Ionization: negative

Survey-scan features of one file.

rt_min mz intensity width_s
16.39 1050.779 2.7e1 4
16.39 125.928 2.6e1 7
16.39 123.903 1.9e1 8
16.39 672.505 1.0e1 4
16.40 772.398 2.9e1 3
16.40 1133.822 2.3e1 8
16.40 510.347 2.0e1 4
16.41 997.775 2.6e1 9
16.41 687.523 1.3e1 5
16.41 1062.470 1.0e1 5
16.42 715.489 2.6e1 7
16.42 1077.771 2.3e1 5
16.42 629.435 2.0e1 4
16.44 219.843 5.8e1 8
16.44 669.506 5.6e1 5
16.44 101.929 3.2e1 3
16.44 132.871 2.4e1 3
16.44 585.418 1.8e1 3
16.44 118.904 1.3e1 4
16.45 406.267 4.4e1 14
16.45 1065.825 2.5e1 4
16.45 622.168 2.2e1 5
16.45 620.176 2.2e1 4
16.45 1139.796 2.2e1 3
16.45 775.380 1.4e1 4
16.46 888.679 5.4e1 6
16.46 595.226 3.1e1 4
16.46 466.342 2.8e1 4
16.46 845.616 5.4e1 6
16.46 1026.531 3.0e1 7
16.46 595.240 2.8e1 6
16.46 738.334 2.0e1 3
16.46 978.682 1.8e1 9
16.46 155.867 1.6e1 9
16.46 1108.786 1.3e1 5
16.47 132.865 3.2e1 6
16.47 437.333 3.1e1 8
16.47 1029.531 1.9e1 2
16.47 1121.807 1.8e1 3
16.47 926.210 1.7e1 8
16.48 164.835 5.0e1 26
16.48 468.323 2.7e1 5
16.48 407.267 2.6e1 5
16.49 917.676 4.3e1 6
16.49 135.897 2.0e1 8
16.49 789.533 1.8e1 4
16.49 1103.820 1.4e1 5
16.49 184.865 1.3e1 5
16.49 136.859 1.2e1 7
16.50 485.282 5.8e1 7
16.50 698.482 2.9e1 8
16.50 700.507 2.6e1 5
16.50 1105.799 1.9e1 4
16.51 1028.535 2.4e1 4
16.51 123.905 1.9e1 3
16.51 225.799 1.6e1 8
16.51 101.932 3.9e1 13
16.51 153.871 2.6e1 5
16.51 615.475 2.5e1 4
16.51 549.457 2.2e1 5
16.51 125.899 1.8e1 5
16.52 409.283 2.2e1 4
16.52 1045.726 1.9e1 6
16.52 511.347 1.4e1 5
16.53 494.099 2.6e1 7
16.53 693.515 1.1e1 3
16.54 1136.859 2.9e1 3
16.54 682.503 2.3e1 5
16.54 234.825 1.4e1 4
16.54 178.838 1.3e1 4
16.55 221.842 3.5e1 2
16.55 925.229 3.1e1 7
16.55 909.716 2.8e1 6
16.55 527.439 2.3e1 5
16.55 1177.810 1.7e1 6
16.56 164.836 4.2e1 11
16.56 727.504 4.1e1 8
16.56 1133.816 3.4e1 3
16.56 883.652 3.1e1 6
16.56 997.773 2.4e1 11
16.57 1136.816 2.6e1 5
16.57 123.901 2.4e1 9
16.57 1141.801 1.8e1 5
16.57 234.820 1.8e1 4
16.57 1007.729 1.6e1 4
16.57 438.356 1.2e1 6
16.57 714.491 4.5e1 7
16.57 482.325 2.6e1 3
16.58 576.182 3.9e1 6
16.58 831.604 3.0e1 4
16.58 811.385 2.2e1 6
16.58 1106.791 1.6e1 5
16.58 135.893 1.5e1 3
16.59 686.503 4.3e1 25
16.59 627.443 4.1e1 6
16.59 925.213 2.5e1 5
16.59 932.666 2.4e1 8
16.59 325.185 2.0e1 7
16.60 700.525 3.2e1 6
16.61 899.664 3.6e1 5
16.61 574.440 2.9e1 4
16.61 592.220 2.0e1 7
16.61 961.691 1.4e1 5
16.61 264.161 1.1e1 5
16.62 698.489 3.9e1 8
16.62 805.604 3.0e1 3
16.62 657.495 2.6e1 12
16.62 178.841 1.4e1 5
16.62 407.271 1.4e1 3
16.62 199.847 3.4e1 6
16.62 933.665 2.3e1 2
16.62 884.664 2.1e1 3
16.63 485.277 4.1e1 6
16.63 845.630 3.6e1 4
16.63 900.642 2.1e1 3
16.63 1141.823 1.6e1 5
16.64 874.671 4.8e1 21
16.64 931.667 3.5e1 7
16.64 527.426 2.3e1 5
16.64 125.926 2.2e1 7
16.64 234.818 1.8e1 5
16.64 807.598 1.6e1 4
16.64 1061.767 1.6e1 6
16.65 917.671 5.2e1 11
16.65 713.187 2.4e1 7
16.65 775.585 1.5e1 3
16.65 862.603 1.3e1 4
16.65 739.489 1.1e1 6
16.66 135.892 1.4e1 4
16.67 1077.768 3.6e1 5
16.67 991.697 2.8e1 3
16.67 1091.803 2.7e1 9
16.67 922.649 1.4e1 4
16.68 930.678 3.6e1 7
16.68 1119.824 3.3e1 7
16.68 1021.722 2.6e1 7
16.68 1177.854 1.5e1 4
16.68 693.395 1.3e1 4
16.68 1139.798 3.6e1 7
16.68 563.428 3.5e1 3
16.68 805.592 2.6e1 4
16.68 682.480 1.9e1 3
16.68 920.664 1.9e1 5
16.69 904.676 3.5e1 17
16.69 883.637 3.1e1 4
16.69 1137.818 2.6e1 4
16.69 1161.811 2.4e1 4
16.69 935.667 1.7e1 5
16.70 656.508 5.9e1 7
16.70 845.596 4.3e1 5
16.70 681.509 3.3e1 2
16.70 701.509 2.7e1 6
16.70 628.433 2.6e1 6
16.70 1440.009 1.5e1 4
16.71 101.930 3.8e1 14
16.71 918.650 3.3e1 5
16.72 872.668 2.9e1 6
16.72 1092.810 2.9e1 4
16.72 1036.756 2.8e1 8
16.72 201.857 1.9e1 5
16.73 466.344 3.5e1 3
16.73 1107.832 2.3e1 6
16.73 995.744 2.0e1 3
16.73 493.374 2.0e1 5
16.73 881.635 1.9e1 4
16.73 733.614 1.6e1 6
16.73 931.672 4.4e1 5
16.73 998.784 3.6e1 5
16.74 423.324 5.3e1 7
16.74 656.496 5.0e1 10
16.74 714.487 4.6e1 5
16.74 406.264 3.5e1 5
16.74 672.507 2.6e1 4
16.74 643.453 1.4e1 3
16.74 1438.993 1.1e1 5
16.75 871.655 4.7e1 8
16.75 919.670 3.7e1 7
16.75 910.738 2.2e1 8
16.75 639.485 1.8e1 4
16.76 437.335 4.8e1 11
16.76 945.672 3.0e1 5
16.76 1162.825 2.8e1 16
16.76 494.104 1.9e1 4
16.76 806.599 1.8e1 4
16.76 1053.762 1.6e1 4
16.77 789.546 5.9e1 3
16.77 1065.798 5.3e1 13
16.77 909.705 4.1e1 8
16.77 715.502 3.2e1 6
16.77 831.611 2.9e1 9
16.77 1161.850 1.6e1 5
16.77 771.580 1.2e1 4
16.78 817.599 3.6e1 4
16.78 896.701 3.0e1 6
16.78 667.517 2.8e1 3
16.78 1035.736 2.4e1 4
16.78 900.654 2.4e1 6
16.78 859.568 2.3e1 4
16.78 201.851 1.6e1 4
16.78 1129.810 1.5e1 5
